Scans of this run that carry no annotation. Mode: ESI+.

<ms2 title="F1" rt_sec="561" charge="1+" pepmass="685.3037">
<moz>89.0602 91.0578 95.0162 103.0756 104.0789 133.0859 145.0677 147.0470 147.1014 225.0425 285.0080 299.0623 309.2782 403.2299 404.2339 685.3071</moz>
<ab>2 1 1 15 1 1 1 1 3 1 1 1 1 3 1 100</ab>
</ms2>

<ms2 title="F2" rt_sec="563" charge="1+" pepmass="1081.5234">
<moz>87.0442 89.0602 91.0578 95.0162 103.0756 104.0789 117.0910 133.0855 147.0469 147.1013 225.0431 255.2316 299.0609 309.2789 447.3469 1081.5238</moz>
<ab>1 3 1 2 31 3 1 2 1 8 1 1 1 1 1 100</ab>
</ms2>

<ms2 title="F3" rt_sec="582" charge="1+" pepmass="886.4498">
<moz>87.0446 89.0601 91.0578 95.0163 103.0757 104.0790 115.0756 117.0911 133.0859 147.0471 147.1015 149.0445 159.1015 167.0553 181.0706 191.0732 195.0501 225.0425 237.0790 239.0948 240.0951 285.0089 299.0612 300.0616 311.0968 355.0700 447.3465 886.4481</moz>
<ab>4 6 6 4 100 5 4 2 4 9 24 2 3 8 2 4 3 4 4 16 3 2 10 2 2 2 2 4</ab>
</ms2>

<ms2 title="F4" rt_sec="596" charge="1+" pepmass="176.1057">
<moz>81.0453 82.0531 83.0609 86.0242 93.0452 94.0530 95.0608 97.0765 107.0606 108.0564 108.0685 109.0399 109.0766 110.0716 120.0557 122.0714 134.0713 135.0791 136.0741 136.0858 137.0820 137.0946 148.0867 149.0822 150.1024 153.0894 161.0820 176.1057</moz>
<ab>3 34 5 3 9 12 23 4 4 4 8 4 4 5 6 7 54 100 7 14 5 3 3 5 3 8 9 70</ab>
</ms2>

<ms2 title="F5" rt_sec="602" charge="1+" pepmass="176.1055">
<moz>82.0531 83.0609 86.0242 93.0451 94.0530 95.0608 96.0689 97.0765 107.0607 108.0562 108.0684 109.0399 109.0766 110.0715 120.0557 122.0714 134.0712 135.0791 136.0740 136.0855 137.0820 137.0944 148.0865 149.0820 150.1024 153.0895 161.0819 176.1057</moz>
<ab>34 5 3 9 12 22 3 3 3 3 8 3 4 4 7 6 54 100 7 11 5 3 4 5 3 9 9 68</ab>
</ms2>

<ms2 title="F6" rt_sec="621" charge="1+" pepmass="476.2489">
<moz>111.0452 113.0030 130.1604 155.0723 171.7917 173.0834 200.2403 201.2436 217.1100 261.1350 352.0038 389.1870 433.2062 434.2173</moz>
<ab>5 4 4 100 3 26 81 16 21 4 4 5 73 22</ab>
</ms2>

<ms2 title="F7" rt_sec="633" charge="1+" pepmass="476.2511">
<moz>85.0767 90.9775 111.0450 155.0701 156.0752 173.0811 199.0973 200.2401 201.2432 217.1064 343.1629 389.1886 433.2060 434.2175 440.9861</moz>
<ab>4 5 6 100 4 26 3 95 22 25 4 6 91 18 4</ab>
</ms2>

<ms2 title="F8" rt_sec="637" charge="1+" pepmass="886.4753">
<moz>87.0455 89.0602 91.0588 95.0164 103.0757 104.0790 117.0927 133.0877 145.0695 147.0491 147.1034 167.0576 225.0426 227.0254 285.0140 299.0627 359.0338 447.3570</moz>
<ab>3 11 5 6 100 7 3 4 2 6 20 3 4 3 3 4 2 3</ab>
</ms2>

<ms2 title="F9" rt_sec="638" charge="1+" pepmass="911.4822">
<moz>87.0445 89.0602 91.0579 95.0164 103.0756 104.0789 117.0924 133.0861 147.0473 147.1014 167.0578 177.1154 191.0760 225.0425 285.0135 299.0609 359.0357 447.3565</moz>
<ab>4 10 5 7 100 7 3 5 5 19 2 2 3 6 2 4 2 2</ab>
</ms2>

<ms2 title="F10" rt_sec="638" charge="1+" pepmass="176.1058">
<moz>81.0452 82.0531 83.0609 93.0452 94.0530 95.0608 96.0689 97.0765 107.0607 108.0564 108.0685 109.0399 109.0766 110.0716 120.0558 122.0715 134.0713 135.0791 136.0740 136.0858 137.0820 137.0945 148.0866 149.0821 150.1025 153.0895 161.0820 176.1058</moz>
<ab>3 35 5 9 13 24 4 4 3 3 9 3 4 5 7 6 58 100 8 14 5 3 4 5 3 8 9 64</ab>
</ms2>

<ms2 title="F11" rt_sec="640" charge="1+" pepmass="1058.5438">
<moz>87.0455 89.0602 91.0579 95.0165 103.0757 104.0802 117.0927 133.0878 147.0474 147.1014 167.0576 225.0430 227.0255 299.0631 359.0327 363.2048 419.0010</moz>
<ab>3 8 4 5 100 6 3 4 4 21 3 6 3 4 2 2 3</ab>
</ms2>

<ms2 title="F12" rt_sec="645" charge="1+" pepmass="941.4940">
<moz>87.0454 89.0611 91.0587 95.0172 103.0757 104.0790 117.0921 133.0876 147.0473 147.1015 225.0427 363.2042 447.3555</moz>
<ab>3 10 4 4 100 5 3 4 5 17 5 3 4</ab>
</ms2>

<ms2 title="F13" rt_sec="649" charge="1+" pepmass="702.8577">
<moz>90.9770 103.0756 158.9639 226.9511 227.9543 294.9432 362.9256 430.9137</moz>
<ab>39 5 44 100 4 6 21 7</ab>
</ms2>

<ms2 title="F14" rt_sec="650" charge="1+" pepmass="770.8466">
<moz>90.9770 103.0756 158.9639 226.9511 227.9543 294.9391 362.9255 430.9130</moz>
<ab>31 9 37 100 3 5 23 11</ab>
</ms2>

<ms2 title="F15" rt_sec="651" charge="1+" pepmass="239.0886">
<moz>89.0609 90.9771 95.0868 97.1023 109.1024 110.0723 112.0886 124.0883 133.0867 144.9835 155.9755 158.1555 200.2401 235.8842 239.0884</moz>
<ab>2 24 1 1 1 1 1 1 1 1 1 1 4 1 100</ab>
</ms2>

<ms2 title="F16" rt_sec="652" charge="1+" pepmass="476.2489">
<moz>90.9780 111.0452 130.1601 155.0723 156.0745 173.0832 200.2372 201.2403 217.1109 242.2879 284.7148 389.1849 406.9325 431.0398 433.2149 442.2964</moz>
<ab>15 3 3 43 2 9 100 30 10 3 2 4 2 2 11 3</ab>
</ms2>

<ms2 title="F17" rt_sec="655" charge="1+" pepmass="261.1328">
<moz>83.0503 101.0611 111.0444 113.0613 114.0925 116.0542 116.9735 119.9585 129.0562 137.9684 149.0234 155.0702 155.9746 156.0756 173.0808 209.9017 220.8860 228.8981 232.8900 233.8996 237.8937 238.8804 238.9525 239.8959 251.9129 255.9080 256.8937 261.1321</moz>
<ab>6 4 19 4 8 4 16 9 8 4 47 100 21 10 27 6 4 12 8 24 43 5 4 14 8 16 11 53</ab>
</ms2>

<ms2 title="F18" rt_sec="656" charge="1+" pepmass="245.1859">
<moz>83.0496 111.0444 114.0915 115.0949 116.9721 117.9597 118.9676 124.0870 135.9700 155.0701 155.9746 157.0858 158.1174 159.0484 178.9846 181.0431 190.0485 191.0465 198.2214 212.8793 229.8937 230.8897 234.8992 235.8951 236.8960 239.8776 240.8741 245.1856</moz>
<ab>4 3 68 5 7 9 16 100 5 6 7 6 15 4 4 7 4 3 7 9 5 17 8 26 5 4 16 47</ab>
</ms2>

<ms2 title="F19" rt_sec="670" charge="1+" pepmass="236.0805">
<moz>84.9611 87.0453 89.0610 111.0453 113.9651 124.0475 131.9757 133.0529 155.0703 155.9769 159.0682 163.0277 172.9793 173.0830 181.0410 181.0641 183.9149 185.9308 193.0999 201.9256 203.9414 213.9224 214.0853 214.9239 218.1137 219.9331 231.9368 236.0801</moz>
<ab>9 2 3 5 6 2 5 3 41 6 5 15 3 9 7 3 16 6 7 31 22 100 14 5 6 14 19 54</ab>
</ms2>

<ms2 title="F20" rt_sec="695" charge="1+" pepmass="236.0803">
<moz>83.0501 101.0611 111.0452 155.0700 155.9767 156.0753 163.0297 169.9340 173.0810 174.0863 183.9120 185.9305 193.0993 201.9256 203.9381 213.9223 214.0888 214.9266 217.1100 218.1122 219.9329 231.9329 236.0804</moz>
<ab>2 5 2 14 2 2 5 4 8 4 18 6 4 29 27 100 5 6 5 4 16 20 16</ab>
</ms2>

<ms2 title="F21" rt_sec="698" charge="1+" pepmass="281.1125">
<moz>89.0601 107.0718 109.8674 134.1305 137.9721 149.0728 153.1663 160.9014 175.0525 193.1001 208.8860 215.9025 219.0797 220.0830 226.8960 231.9030 236.8819 237.0865 238.0919 241.8864 253.8849 254.8924 259.8982 272.8792</moz>
<ab>36 35 3 3 4 4 3 4 19 32 6 4 100 15 12 16 20 43 5 12 22 4 13 4</ab>
</ms2>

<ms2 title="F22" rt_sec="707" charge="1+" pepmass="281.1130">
<moz>84.9607 89.0612 107.0641 107.0717 121.0774 147.0568 149.0247 149.0723 175.0525 193.1001 194.1014 195.9841 200.2025 215.9039 219.0797 220.0825 226.8966 231.9030 236.8818 237.0866 241.8869 253.8834 259.8984</moz>
<ab>5 28 6 33 4 13 4 4 16 27 4 3 3 4 100 18 3 16 7 38 4 7 11</ab>
</ms2>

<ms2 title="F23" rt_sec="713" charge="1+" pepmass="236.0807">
<moz>111.0455 129.0558 155.0701 156.0756 163.0298 169.9348 173.0809 174.0857 177.0568 181.0637 183.9148 185.9299 193.0998 201.9224 203.9383 213.9224 214.0889 214.9263 217.1109 218.1131 219.9329 231.9370 236.0844</moz>
<ab>6 2 18 5 8 2 12 2 2 2 20 6 7 33 29 100 5 5 5 3 17 19 24</ab>
</ms2>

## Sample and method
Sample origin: Homo sapiens
Acquired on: Q Exactive
Preparation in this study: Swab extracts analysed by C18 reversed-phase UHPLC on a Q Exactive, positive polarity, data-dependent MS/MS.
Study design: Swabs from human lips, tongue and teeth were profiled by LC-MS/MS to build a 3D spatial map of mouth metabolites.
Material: mouth swab
Method: C18 RP-UHPLC, Q Exactive, positive mode
Study: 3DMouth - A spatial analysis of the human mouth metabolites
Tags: Human, Swab, Mouth, Teeth
MassIVE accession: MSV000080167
